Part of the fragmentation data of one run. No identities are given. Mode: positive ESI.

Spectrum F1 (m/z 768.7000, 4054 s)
468.4792:32 469.4926:30 493.4945:24 494.5236:69 495.5080:85 496.5054:45 497.5127:45 521.5303:23 522.5232:84 523.5198:100 524.5210:10 525.5149:10 549.5754:8 550.5542:35 551.5798:53 577.6173:6 578.5999:30 579.6089:56 627.6163:18 709.6561:3 750.7596:7 751.7577:31

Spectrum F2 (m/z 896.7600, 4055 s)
596.5691:4 597.5770:10 598.5811:22 599.5773:27 600.5734:16 601.5844:15 838.8646:3 861.8524:7 878.8976:28 879.8364:100 880.5731:4

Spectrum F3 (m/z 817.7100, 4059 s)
184.0165:100 184.9969:12 186.0000:3 495.4782:8 496.4531:10 543.5029:3 544.5522:5 549.5405:12 550.5495:15 572.6262:2 576.5441:3 578.5712:2 798.7838:10 799.7971:17 800.7722:14

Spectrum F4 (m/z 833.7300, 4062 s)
183.9810:21 355.0732:28 355.9976:27 532.5294:19 533.5347:18 534.5260:24 549.6400:14 560.5731:16 575.6295:15 577.6549:34 578.5621:46 605.6179:35 606.6066:94 649.6671:17 692.8086:42 706.6805:16 773.8291:30 774.7789:100 798.8585:19 815.0524:16 815.8689:41 816.7667:99

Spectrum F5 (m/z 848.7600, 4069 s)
543.5219:13 544.5697:6 566.5590:7 567.5311:6 575.5616:16 576.5916:11 577.5801:10 591.4832:16 592.5179:14 593.5817:11 594.5602:9 595.4742:8 597.5974:18 598.6382:12 619.5586:11 620.6248:7 621.5692:5 788.6395:5 789.6957:7 830.7228:28 831.8149:18 848.7644:100

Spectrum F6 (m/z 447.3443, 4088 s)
85.0802:17 99.1084:16 141.0516:75 148.9691:6 288.0092:3 289.0926:100 307.1618:32 431.1646:2

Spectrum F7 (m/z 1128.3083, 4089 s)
147.0651:4 149.0441:64 167.0545:15 207.0308:5 221.0831:83 225.0417:55 239.0936:40 266.9977:6 281.0498:58 285.0083:42 295.1017:6 299.0604:72 326.9632:4 341.0162:46 344.9745:16 355.0681:100 359.0269:80 400.9823:16 415.0343:23 418.9935:10 429.0865:19 475.0017:5

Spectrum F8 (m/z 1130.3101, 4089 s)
149.0441:100 167.0546:18 221.0832:78 222.0839:13 225.0416:69 239.0936:40 281.0497:47 282.0510:14 285.0081:58 286.0080:16 287.0068:12 299.0603:53 300.0607:20 301.0585:12 341.0157:28 342.0156:12 344.9742:21 355.0681:27 357.0645:13 359.0271:49 360.0273:18 361.0243:19

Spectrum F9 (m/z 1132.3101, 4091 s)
149.0440:76 221.0832:100 222.0835:24 223.0788:26 225.0417:59 226.0432:23 239.0932:31 281.0486:38 282.0523:22 283.0454:23 285.0085:26 299.0600:63 300.0599:27 301.0566:31 341.0171:26 343.0148:27 355.0687:55 356.0688:43 357.0656:50 359.0268:43 360.0252:25 361.0250:41

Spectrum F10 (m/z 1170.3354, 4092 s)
341.1193:7 544.5147:7 705.5247:7 751.6105:10 868.9465:14 872.9332:8 915.9702:11 919.5151:21 967.1609:8 983.8754:20 1026.1078:11 1051.3154:16 1082.8099:11 1086.4282:11 1108.0800:15 1112.3912:8 1121.1315:8 1126.1487:19 1136.2091:13 1152.3051:11 1153.1898:100 1154.2129:35

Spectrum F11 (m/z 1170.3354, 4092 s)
459.9549:29 598.4312:34 673.6633:33 789.9631:30 845.7222:37 853.7064:36 857.4801:28 858.0834:32 930.7013:59 970.9888:49 995.9989:30 1027.7958:46 1064.1290:34 1066.1915:31 1110.1555:100 1111.9209:85 1112.8234:31 1127.2327:52 1134.0236:35 1135.2008:31 1152.5774:91 1153.2137:49

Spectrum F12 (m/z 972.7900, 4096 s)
311.2860:4 312.3038:4 313.2296:3 339.2648:8 340.2971:5 623.5624:5 624.5803:10 625.5985:33 626.6874:58 627.6184:67 628.5886:5 629.6770:3 649.5909:13 650.5898:28 651.5951:32 672.6674:6 673.6729:7 675.6431:6 698.7374:5 699.6525:8 937.9053:5 955.8690:100

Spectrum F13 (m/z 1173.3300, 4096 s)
532.4388:37 646.3628:50 826.9528:31 856.2546:39 900.5791:27 916.8131:68 920.5215:77 921.5671:42 946.7968:32 985.0571:72 996.0968:68 1011.9156:32 1052.9905:35 1082.1273:43 1083.0804:47 1092.2911:46 1110.3459:33 1113.8199:64 1117.1434:50 1122.9791:38 1137.9717:61 1154.9205:100

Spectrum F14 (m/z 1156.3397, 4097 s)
341.1783:27 429.1125:22 476.4231:17 500.4602:21 569.5669:19 584.5533:21 727.8107:22 807.7609:28 912.9708:24 1008.1995:23 1013.1210:19 1078.7725:18 1096.0854:25 1097.2653:44 1099.0109:27 1112.2106:89 1114.5063:17 1121.4082:41 1122.2242:41 1127.8929:18 1139.1360:98 1140.1405:100

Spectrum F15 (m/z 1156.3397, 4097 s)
429.0836:23 503.4941:10 605.6573:11 836.1442:12 896.7919:12 899.6346:18 937.7292:15 984.9772:10 986.9762:16 998.2134:10 1006.9255:12 1007.9155:16 1060.9922:14 1091.0319:35 1096.0341:28 1097.0526:28 1111.2191:28 1120.3273:37 1121.1448:29 1124.3763:17 1138.1974:100 1139.2358:68

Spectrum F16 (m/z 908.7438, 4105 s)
196.9994:5 281.1374:2 299.1589:4 313.2471:3 561.5129:7 575.5462:48 577.5101:3 587.5576:40 589.5972:4 599.5624:4 601.6418:2 609.5587:10 611.5571:18 613.5444:4 623.5840:12 635.5466:15 637.5859:12 649.5874:5 651.5000:2 863.7662:10 873.8109:6 891.7697:100

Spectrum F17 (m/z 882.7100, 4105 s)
269.1375:4 535.5049:5 549.5156:25 561.5411:91 563.5412:24 575.5842:8 583.5306:9 585.4332:8 597.5480:13 598.5379:8 599.5730:18 600.5829:13 601.5373:9 602.5856:6 609.5198:15 611.5637:15 623.5698:16 625.5884:5 847.7299:7 863.8745:8 864.9619:19 865.8040:100

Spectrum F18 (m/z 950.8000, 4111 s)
493.4068:31 509.4800:16 601.6469:11 602.6097:28 603.5680:81 604.5911:55 605.6215:38 619.6736:11 620.5891:13 621.5170:42 622.6737:54 645.6113:34 646.5814:52 649.7539:11 650.7048:13 651.6262:14 653.5978:10 693.5627:22 694.5104:55 763.8506:12 932.7670:23 933.8043:100

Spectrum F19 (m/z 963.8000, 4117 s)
587.5671:5 603.6650:5 618.6134:9 634.6858:10 635.6240:26 647.6178:11 659.6959:11 662.7266:7 663.6588:9 664.7107:6 681.6807:10 707.5446:17 780.8856:12 837.5809:7 903.2720:8 903.8951:16 918.1439:6 919.8756:14 927.8014:6 928.8944:37 945.8320:76 946.9878:100

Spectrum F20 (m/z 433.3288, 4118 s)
99.1004:17 127.0722:54 141.0560:60 148.9564:20 167.0797:3 208.9210:2 275.0758:94 289.0635:100 293.1596:28 307.1729:30 319.0235:4 320.9489:30 322.9667:19 373.3004:2 388.2272:2 414.4290:3 415.3982:21 416.3985:5

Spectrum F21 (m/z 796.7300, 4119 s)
495.5231:9 496.5069:23 497.5149:19 521.5294:23 522.5374:79 523.5115:89 524.5031:45 525.5197:46 549.5933:27 550.5439:88 551.5454:100 552.5149:3 577.6543:3 578.5760:13 579.5709:19 778.7404:5 779.7925:21

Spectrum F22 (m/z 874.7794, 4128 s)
95.0850:57 172.0852:33 184.0721:62 311.2615:42 401.1526:37 549.4777:100 550.4749:54 551.4963:40 571.4703:92 574.4930:48 575.4880:52 576.4969:74 577.1960:32 577.5073:58 603.5162:54 605.5234:35 619.4669:85 621.4816:83 641.8322:34 701.5101:33 814.7281:33 821.1501:35

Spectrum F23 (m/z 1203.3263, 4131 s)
149.0442:94 167.0546:17 221.0831:100 225.0417:85 226.0417:17 239.0936:52 281.0497:67 282.0508:14 285.0088:41 286.0084:14 299.0602:82 300.0616:22 341.0161:45 342.0175:18 344.9760:19 355.0680:82 356.0690:32 359.0269:74 360.0272:29 400.9836:17 415.0353:22 429.0857:15

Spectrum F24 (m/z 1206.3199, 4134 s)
267.9510:19 281.0197:72 282.0674:27 283.0410:30 327.0088:18 341.0476:68 342.0039:46 343.0313:34 355.1218:68 356.0579:50 357.0710:65 429.1059:63 430.1807:65 431.1858:100 432.1449:46 433.1827:25 503.0591:33 504.2178:35 505.1309:40 506.2626:26 1173.3090:23 1189.3864:25

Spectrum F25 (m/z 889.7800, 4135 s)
532.4612:9 549.7476:8 550.6083:9 575.6284:10 576.6868:8 577.6174:10 590.7013:16 592.6409:8 593.6044:10 607.5883:14 609.5778:25 611.5947:12 616.6377:12 619.5415:10 621.6096:17 623.6558:9 635.6398:10 829.8220:20 854.7101:15 871.1727:13 871.9702:47 872.7948:100

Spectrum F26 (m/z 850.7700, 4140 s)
548.4935:13 549.4909:28 550.5117:50 551.5504:52 552.6031:44 553.6328:22 569.5818:19 571.6014:18 574.4928:16 575.5336:40 576.5466:55 577.5409:71 578.6080:71 579.5768:48 595.5964:19 597.5117:28 603.5588:18 604.5847:28 605.6376:21 623.6122:14 815.8801:10 833.8290:100

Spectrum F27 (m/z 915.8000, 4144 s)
550.6013:3 576.6036:4 587.6798:3 601.6841:9 602.6483:3 603.5570:7 604.6093:6 615.5923:6 616.6038:14 619.6226:6 632.5266:4 633.5903:4 635.5955:4 659.6080:4 661.5529:4 855.6753:10 856.8082:7 873.0159:3 880.9327:11 896.9878:10 897.9371:21 898.8315:100

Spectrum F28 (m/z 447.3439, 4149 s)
99.1038:17 141.0661:70 148.9659:5 289.0963:100 307.1636:37 431.1999:3

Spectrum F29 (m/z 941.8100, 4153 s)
391.3180:9 551.6418:10 575.6661:8 601.0931:10 601.9672:7 602.7186:8 611.5430:10 625.7236:7 643.4309:8 658.6013:8 659.6486:31 685.7139:15 867.9708:12 881.8436:36 883.0538:13 884.9669:8 886.8116:8 905.9432:15 909.8654:14 913.9930:8 923.9507:100 924.9618:37

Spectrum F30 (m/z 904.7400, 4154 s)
599.6074:5 600.7089:3 601.6421:8 602.5984:3 621.6328:68 622.6157:32 623.6151:100 624.5867:45 625.5894:5 626.6163:2

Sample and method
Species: Mus musculus
MS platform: LTQ Orbitrap Velos
Time: 4 days
Material: lung
Method: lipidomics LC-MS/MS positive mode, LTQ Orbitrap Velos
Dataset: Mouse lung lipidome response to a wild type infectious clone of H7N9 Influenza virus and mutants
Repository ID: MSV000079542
